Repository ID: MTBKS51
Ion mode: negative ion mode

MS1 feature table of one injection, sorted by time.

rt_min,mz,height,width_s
16.76,682.511,1.5e1,5
16.76,707.508,1.0e1,7
16.76,132.864,7.0e0,4
16.77,160.844,1.2e1,3
16.77,686.496,6.1e0,4
16.78,218.827,2.7e1,10
16.78,263.160,2.4e1,4
16.78,917.631,2.0e1,4
16.78,407.258,1.4e1,4
16.79,693.508,1.6e1,3
16.79,150.888,7.1e0,8
16.79,256.097,6.1e0,5
16.79,807.623,2.7e1,7
16.79,795.594,1.5e1,6
16.79,184.865,1.5e1,4
16.79,699.503,1.5e1,5
16.79,178.845,9.1e0,8
16.80,713.497,2.1e1,7
16.80,325.188,2.1e1,6
16.82,132.869,6.1e0,4
16.83,691.533,2.3e1,7
16.83,198.866,1.0e1,6
16.84,809.652,6.1e0,5
16.84,467.335,3.2e1,5
16.84,573.432,2.1e1,5
16.84,527.384,1.8e1,3
16.84,407.272,1.7e1,7
16.84,283.268,1.2e1,5
16.84,326.181,5.1e0,4
16.84,659.142,4.1e0,4
16.85,807.637,2.7e1,4
16.86,759.631,2.0e1,3
16.87,145.919,1.3e1,4
16.88,201.854,2.8e1,13
16.88,235.815,1.0e1,4
16.88,715.158,8.4e0,4
16.89,925.227,3.1e1,7
16.89,799.575,1.5e1,6
16.90,495.328,2.6e1,5
16.90,485.282,2.6e1,4
